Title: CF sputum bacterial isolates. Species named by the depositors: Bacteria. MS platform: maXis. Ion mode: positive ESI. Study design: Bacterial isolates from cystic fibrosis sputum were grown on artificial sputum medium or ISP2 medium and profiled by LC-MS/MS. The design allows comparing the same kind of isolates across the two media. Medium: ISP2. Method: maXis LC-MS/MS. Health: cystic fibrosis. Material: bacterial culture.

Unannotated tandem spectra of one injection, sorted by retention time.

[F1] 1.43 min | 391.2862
s > 30 %: 60.056 91.894 101.081 129.096 149.015 150.084 212.118 229.115 245.095 257.988 307.165 341.196 355.859 389.229

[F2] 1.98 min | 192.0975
s > 30 %: 121.050 133.082 135.021 138.955 139.001 149.074 150.082 164.067 176.975 190.059 192.097
m 5–30 %: 171.036

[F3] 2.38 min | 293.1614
s > 30 %: 127.096 147.039 258.122
m 5–30 %: 110.062 137.001 147.118 148.037 149.009 157.891 158.922 210.059 213.062 213.103 220.997

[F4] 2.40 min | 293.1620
s > 30 %: 85.119 119.048 120.072 147.037 148.043 192.823
m 5–30 %: 48.008 129.096 147.116 164.073 169.026 169.059 194.934 279.124

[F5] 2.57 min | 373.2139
s > 30 %: 120.080 129.093 163.095 169.108 171.109 173.080 176.071 199.179 215.135 226.146 227.170 234.159 266.711 355.123

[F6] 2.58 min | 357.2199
s > 30 %: 147.108 157.074 217.133 219.853 244.162 245.170 247.030 259.091 261.135 270.127 325.210 341.206 346.138 355.206

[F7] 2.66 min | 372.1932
s > 30 %: 201.115 291.161 292.161 295.090
m 5–30 %: 54.001 129.096 132.097 214.109 229.153 243.161 270.794 274.078 281.099 351.943

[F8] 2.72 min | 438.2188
s > 30 %: 116.048 127.031 129.100 130.060 274.068 283.161 315.103 323.175 329.161 349.905 357.681 376.198 408.253 417.125

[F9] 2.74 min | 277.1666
s > 30 %: 147.038
m 5–30 %: 104.053 114.096 119.043 122.075 132.074 133.073 148.039 161.011 209.984 217.130 219.074 236.143 257.071

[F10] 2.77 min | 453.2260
s > 30 %: 129.093 244.158 253.109 291.158 292.156 308.184 310.171 313.660 330.679 352.171 361.227 374.194 387.146 405.136

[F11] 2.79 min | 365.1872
s > 30 %: 117.067 120.073 129.097 139.081 152.053 173.121 173.216 183.107 219.034 219.075 244.168 272.903 343.706 345.232

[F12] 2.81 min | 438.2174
s > 30 %: 276.152 357.180
m 5–30 %: 120.076 145.045 174.091 199.179 201.113 272.102 310.153 325.679 328.183 357.682 377.163 414.666

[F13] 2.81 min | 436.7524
s > 30 %: 276.154 395.205
m 5–30 %: 129.094 136.068 197.087 199.176 229.117 237.134 240.957 277.156 337.654 397.233 424.733 430.237

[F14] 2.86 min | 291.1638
s > 30 %: 111.039 129.105 140.064 141.010 157.037 157.104 166.077 182.798 188.898 212.096 219.072 224.906 266.951 289.314

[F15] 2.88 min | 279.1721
s > 30 %: 103.007 120.079 128.901 143.040 145.009 157.152 163.047 167.066 168.129 174.013 187.051 204.980
m 5–30 %: 127.882 263.104

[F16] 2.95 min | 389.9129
s > 30 %: 119.040 129.093 157.106 186.120 206.126 212.128 213.048 339.199 370.279 382.250
m 5–30 %: 173.085 174.126 178.121 221.082

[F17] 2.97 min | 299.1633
s > 30 %: 147.117 149.189 155.088 156.125 156.170 168.062 190.083 196.822 207.084 238.140 264.147 272.082 281.072 295.107

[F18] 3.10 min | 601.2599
s > 30 %: 169.163 187.100 218.084 229.147 245.113 246.111 265.083 279.118 287.021 288.117 297.153 354.666 404.145 587.280

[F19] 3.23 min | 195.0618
s > 30 %: 99.037 117.026 123.084 140.040 156.962 158.965 161.979 168.103 169.064 171.042 177.961
m 5–30 %: 148.010 170.956 174.972

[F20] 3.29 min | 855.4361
s > 30 %: 213.135 309.086 320.128 350.888 375.720 407.229 408.220 409.247 470.102 478.225 506.306 571.225 615.824 674.035

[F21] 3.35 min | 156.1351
s > 30 %: 101.942 125.036 138.954
m 5–30 %: 130.060 132.108 134.936 143.161

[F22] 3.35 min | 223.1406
s > 30 %: 179.054
m 5–30 %: 77.875 103.045 107.040 140.998 150.029 151.820 157.047 171.054 180.066 189.073 192.072 194.076 212.090

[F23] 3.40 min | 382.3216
s > 30 %: 156.131 183.143
m 5–30 %: 110.047 120.078 128.829 184.144 211.086 223.086 224.083 245.073 246.905 308.090 329.208 336.851

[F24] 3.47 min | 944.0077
s > 30 %: 209.079 333.085 361.193 371.095 439.272 458.152 537.164 605.998 612.781 662.079 687.578 781.438 800.862 817.791

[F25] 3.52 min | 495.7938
s > 30 %: 120.076 136.066 154.123 215.126 242.142 245.120 345.220 349.236 356.197 358.005 361.931 395.171 443.097 488.245

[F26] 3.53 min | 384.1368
s > 30 %: 211.084 223.082
m 5–30 %: 137.064 170.080 183.142 195.084 212.086 226.065 267.076 339.129 348.117 352.033 355.071 366.126

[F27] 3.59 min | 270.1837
s > 30 %: 96.922 119.060 144.072 158.056 159.063 160.071 168.083 184.071 185.035 185.072 186.084 208.033 211.083 270.184

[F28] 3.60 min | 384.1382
s > 30 %: 211.082 223.082
m 5–30 %: 212.087 224.085 366.121 367.125 384.135
w ≤ 5 %: 160.043 174.049 222.952 225.085 226.092 283.097 351.093

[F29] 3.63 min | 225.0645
s > 30 %: 179.053
m 5–30 %: 97.988 116.869 120.039 122.942 150.089 153.037 153.876 160.028 169.015 170.057 180.061 197.065 207.051

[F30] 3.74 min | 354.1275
s > 30 %: 237.061
m 5–30 %: 114.095 173.072 207.007 208.093 209.062 212.116 227.065 230.079 238.069 239.065 245.226 274.886 311.107

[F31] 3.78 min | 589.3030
s > 30 %: 115.075 173.075 197.067 229.112 272.161 314.196 357.252 437.201 454.006 458.659 478.395 501.198 503.927 574.296

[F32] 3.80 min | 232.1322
s > 30 %: 129.037 159.055 159.103 162.044 162.124 172.079 174.068 176.055 178.052 184.070 186.081 187.097 232.130
m 5–30 %: 105.062

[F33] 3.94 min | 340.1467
s > 30 %: 223.082
m 5–30 %: 110.982 134.084 168.005 175.947 182.016 184.037 193.118 211.156 224.086 226.146 243.112 275.117 311.195

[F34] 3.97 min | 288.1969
s > 30 %: 159.062 162.050 286.176
m 5–30 %: 75.903 106.080 129.016 160.065 163.057 175.183 191.100 198.110 215.138 244.949 270.178

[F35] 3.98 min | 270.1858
s > 30 %: 159.062 172.071 184.070 185.077 186.082
m 5–30 %: 116.920 119.080 126.073 143.990 158.003 158.052 160.068 162.086 183.064

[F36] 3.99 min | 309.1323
s > 30 %: 131.061 146.056 156.073 180.072 196.083 201.166 206.069 207.085 210.116 224.098 263.078 264.079 265.131 295.105

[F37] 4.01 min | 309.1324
s > 30 %: 121.092 127.064 143.001 146.059 190.152 196.069 197.087 198.063 206.081 223.908 231.028 231.894 235.081 263.072

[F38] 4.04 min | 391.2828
s > 30 %: 96.035 149.016 207.090 217.077 295.185
m 5–30 %: 120.037 174.050 237.971 259.171 270.150 275.041 291.009 301.881 307.120

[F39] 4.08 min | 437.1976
s > 30 %: 140.062 141.045 157.077 175.109 229.118 258.160 263.155 278.151 291.121 304.122 325.213 342.141 358.378 366.864

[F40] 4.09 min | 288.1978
s > 30 %: 159.061 160.068 162.053 198.089 270.176 286.176
m 5–30 %: 110.024 158.051 161.099 172.065 186.047 195.114 269.167 270.281

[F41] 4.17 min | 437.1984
s > 30 %: 120.072 131.045 200.975 210.113 223.122 229.090 235.098 248.763 251.100 259.110 273.107 312.021 321.196 388.166

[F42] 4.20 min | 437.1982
s > 30 %: 109.056 223.996 239.745 269.199 278.988 285.112 286.050 303.123 307.025 316.156 337.219 365.052 416.146 433.686

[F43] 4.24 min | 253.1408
s > 30 %: 122.097 154.059 172.063 173.040 179.062 182.983 184.072 194.065 194.945 207.053 210.913 211.083 216.938 237.039

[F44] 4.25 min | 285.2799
s > 30 %: 159.061 175.058 184.070 198.084
m 5–30 %: 71.021 130.058 162.048 170.057 171.067 172.067 172.092 186.085 202.085 270.178

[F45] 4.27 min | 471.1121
s > 30 %: 247.043
m 5–30 %: 149.125 194.123 207.054 248.048 249.047 262.049 263.005 268.217 275.123 288.190 345.194 414.018 421.713

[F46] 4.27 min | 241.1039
s > 30 %: 159.061 160.076 172.066 172.074 173.069 173.093 174.204 175.056 176.978 184.073 185.082 186.043 186.089 229.006

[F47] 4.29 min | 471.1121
s > 30 %: 247.045
m 5–30 %: 158.945 175.059 208.108 225.070 246.127 247.111 248.042 269.019 284.169 339.217 340.167 351.921 353.124

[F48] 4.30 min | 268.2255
s > 30 %: 172.069 184.070 185.077
m 5–30 %: 49.070 95.080 146.054 159.063 168.073 169.072 187.081 197.923 204.937 208.056 210.084

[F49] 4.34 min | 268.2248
s > 30 %: 159.062 162.048 172.068 184.071 185.079 187.108
m 5–30 %: 58.021 108.045 109.056 168.075 182.088 186.081 210.088 241.094

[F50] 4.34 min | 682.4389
s > 30 %: 437.190
m 5–30 %: 181.155 253.936 268.217 345.173 350.874 438.194 439.194 460.549 462.836 524.878 550.177 567.659 650.672

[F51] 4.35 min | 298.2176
s > 30 %: 98.946 130.069 158.051 159.062 159.080 167.964 198.094 200.062 214.130 228.925 251.059 254.923 266.916 267.908

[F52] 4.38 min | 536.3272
s > 30 %: 437.195
m 5–30 %: 133.084 149.079 177.108 209.148 236.158 254.891 261.120 266.152 312.249 362.260 449.983 452.020 495.712

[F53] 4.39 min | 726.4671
s > 30 %: 312.246 313.250 437.191 438.189
m 5–30 %: 226.945 231.097 325.253 328.858 392.076 407.189 437.220 562.763 598.134 611.949

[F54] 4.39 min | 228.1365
s > 30 %: 146.061 161.832 171.792 172.073 184.069 185.077 186.100
m 5–30 %: 130.060 134.936 158.048 159.061 160.069 161.112 183.061

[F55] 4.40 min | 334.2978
s > 30 %: 162.049 170.057 186.920 204.140 220.107 228.221 231.966 272.251 317.921
m 5–30 %: 149.062 177.065 219.974 273.285 302.175

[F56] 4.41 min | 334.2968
s > 30 %: 79.871 132.098 162.051 228.228 272.254
m 5–30 %: 139.838 144.909 146.109 164.879 184.197 229.222 271.054 273.255 332.069

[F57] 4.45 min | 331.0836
s > 30 %: 272.254
m 5–30 %: 107.075 107.875 129.064 132.096 143.080 146.111 210.223 228.229 273.035 286.055 312.203 315.046 316.049

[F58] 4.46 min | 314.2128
s > 30 %: 116.040 144.060 146.056 158.058 159.059 159.078 160.068 173.077 183.059 186.089 188.065 225.148 296.297 312.203

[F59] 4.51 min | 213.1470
s > 30 %: 140.045 169.072 193.072 194.081 211.085
m 5–30 %: 119.073 123.002 127.981 129.062 167.058 169.114 171.078 179.998 185.035

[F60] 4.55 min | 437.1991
s > 30 %: 101.071 145.103 245.132 247.099 257.071 259.059 279.151 289.192 300.031 304.962 342.880 420.974 421.006 434.287
